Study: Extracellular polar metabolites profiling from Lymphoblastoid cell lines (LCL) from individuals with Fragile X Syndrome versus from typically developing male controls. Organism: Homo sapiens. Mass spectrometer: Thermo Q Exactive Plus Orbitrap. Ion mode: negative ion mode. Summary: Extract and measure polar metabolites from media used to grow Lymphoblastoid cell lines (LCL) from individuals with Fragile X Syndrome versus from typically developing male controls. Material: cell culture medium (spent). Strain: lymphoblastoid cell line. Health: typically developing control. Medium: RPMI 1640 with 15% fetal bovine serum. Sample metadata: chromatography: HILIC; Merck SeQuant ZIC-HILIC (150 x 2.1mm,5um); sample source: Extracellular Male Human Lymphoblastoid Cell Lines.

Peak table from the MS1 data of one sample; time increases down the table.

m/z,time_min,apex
221.104,2.37,7.9e4
160.070,2.37,7.9e4
149.082,2.37,7.4e4
116.034,2.37,7.2e4
106.043,2.37,6.8e4
84.019,2.37,6.3e4
115.920,2.37,6.1e4
227.068,2.37,5.9e4
282.111,2.37,5.9e4
189.089,2.37,5.8e4
126.030,2.37,5.8e4
214.109,2.37,5.7e4
151.070,2.37,5.6e4
181.051,2.37,5.6e4
239.068,2.37,5.1e4
446.291,2.37,4.8e4
139.061,2.37,4.7e4
155.045,2.37,4.6e4
391.286,2.37,2.1e5
331.130,2.37,5.7e4
146.965,2.39,3.4e5
142.099,2.39,1.4e5
159.102,2.39,1.0e5
173.117,2.39,8.6e4
285.207,2.39,8.2e4
215.068,2.39,5.5e4
195.067,2.39,5.2e4
226.018,2.40,1.6e5
347.244,2.40,1.3e5
263.628,2.40,6.0e4
171.102,2.41,2.1e5
207.012,2.41,1.6e5
145.086,2.41,8.5e4
138.055,2.44,4.7e5
154.086,2.44,8.7e4
228.160,2.44,7.7e4
217.073,2.44,6.9e4
283.192,2.44,6.2e4
203.557,2.46,4.0e5
117.033,2.46,3.7e5
174.055,2.46,2.7e5
178.086,2.46,2.4e5
860.266,2.46,1.9e5
279.081,2.46,1.4e5
407.130,2.46,1.2e5
194.045,2.46,1.1e5
108.044,2.46,9.2e4
232.625,2.46,7.6e4
153.066,2.46,6.5e4
339.095,2.46,6.1e4
261.106,2.46,6.0e4
313.119,2.46,4.6e4
236.093,2.47,3.3e5
548.148,2.47,1.7e5
350.118,2.47,1.7e5
255.114,2.47,1.7e5
236.038,2.47,1.5e5
408.123,2.47,1.1e5
240.584,2.47,9.1e4
273.171,2.47,8.6e4
255.631,2.47,7.4e4
257.176,2.47,6.9e4
350.151,2.47,6.5e4
273.125,2.47,6.0e4
405.159,2.47,5.4e4
596.678,2.47,5.4e4
397.449,2.47,5.1e4
429.125,2.47,5.0e4
624.097,2.47,4.7e4
364.134,2.47,4.6e4
272.141,2.47,4.6e4
202.108,2.49,4.0e5
149.060,2.49,2.3e5
469.144,2.49,2.1e5
263.577,2.49,1.3e5
462.286,2.49,8.2e4
228.126,2.49,7.6e4
230.639,2.49,7.3e4
135.044,2.49,7.0e4
218.028,2.49,5.8e4
184.097,2.49,5.5e4
482.176,2.49,5.4e4
589.161,2.49,5.3e4
96.968,2.49,4.9e4
509.146,2.49,9.7e4
513.155,2.49,9.6e4
275.104,2.49,8.0e4
203.001,2.51,1.9e5
239.997,2.51,1.1e5
203.083,2.51,6.4e4
158.126,2.51,5.7e4
146.024,2.51,4.6e4
357.062,2.52,5.6e4
298.942,2.54,9.0e4
92.928,2.54,6.4e4
74.992,2.54,5.2e4
257.969,2.56,5.3e4
134.912,2.56,4.7e4
196.010,2.58,2.4e5
136.998,2.58,6.9e4
228.931,2.58,6.7e4
138.019,2.58,6.4e4
162.892,2.58,6.2e4
240.871,2.58,4.7e4
162.959,2.61,1.2e5
144.019,2.61,7.8e4
100.003,2.61,7.5e4
192.077,2.61,5.2e4
137.023,2.61,5.1e4
208.062,2.61,4.9e4
143.915,2.61,4.8e4
134.006,2.63,3.6e5
180.033,2.66,4.3e5
118.926,2.66,6.2e4
291.992,2.66,9.7e4
131.060,2.68,5.4e4
150.001,2.68,4.9e4
125.023,2.71,3.4e5
146.054,2.71,1.9e5
165.055,2.71,1.4e5
179.057,2.71,1.2e5
140.034,2.71,9.8e4
106.043,2.71,8.5e4
164.065,2.71,8.5e4
141.029,2.71,8.1e4
126.030,2.71,7.8e4
116.034,2.71,7.5e4
176.071,2.71,7.5e4
154.061,2.71,7.4e4
151.039,2.71,6.1e4
164.057,2.71,6.0e4
146.024,2.71,5.9e4
72.992,2.71,5.8e4
149.071,2.71,5.7e4
124.059,2.71,5.6e4
170.071,2.71,5.6e4
145.059,2.71,5.4e4
127.014,2.71,5.2e4
84.044,2.71,5.2e4
112.003,2.71,5.1e4
97.028,2.71,5.1e4
206.068,2.71,5.1e4
93.027,2.71,5.1e4
115.919,2.71,4.8e4
195.067,2.71,4.8e4
180.041,2.71,4.6e4
193.069,2.73,3.9e5
74.023,2.73,3.3e5
117.020,2.73,2.2e5
115.014,2.73,1.4e5
143.035,2.73,1.4e5
241.084,2.73,1.4e5
104.024,2.73,1.1e5
153.030,2.73,1.1e5
241.119,2.73,9.7e4
97.003,2.73,9.6e4
135.038,2.73,9.0e4
212.057,2.73,8.8e4
147.055,2.73,8.7e4
222.078,2.73,8.2e4
146.046,2.73,7.6e4
219.088,2.73,7.5e4
167.057,2.73,7.4e4
155.045,2.73,7.2e4
215.068,2.73,7.1e4
197.057,2.73,7.1e4
217.084,2.73,7.0e4
215.093,2.73,6.9e4
123.030,2.73,6.7e4
93.044,2.73,6.4e4
174.041,2.73,6.2e4
214.109,2.73,6.1e4
192.088,2.73,5.8e4
148.070,2.73,5.6e4
215.104,2.73,5.5e4
112.050,2.73,5.4e4
124.014,2.73,5.4e4
186.041,2.73,5.4e4
192.077,2.73,5.3e4
176.093,2.73,5.2e4
194.056,2.73,5.0e4
179.093,2.73,4.8e4
168.077,2.73,4.8e4
190.081,2.73,4.8e4
234.099,2.73,4.7e4
277.044,2.73,7.4e4
371.060,2.75,2.2e5
165.978,2.75,7.2e4
71.012,2.75,4.6e4
185.118,2.78,4.6e4
158.126,2.80,6.6e4
123.044,2.80,6.1e4
80.010,2.80,6.1e4
122.966,2.80,5.5e4
114.055,2.80,4.7e4
100.998,2.83,1.0e5
131.070,2.85,8.7e4
136.998,2.88,7.1e4
109.028,2.88,5.7e4
207.088,2.88,5.0e4
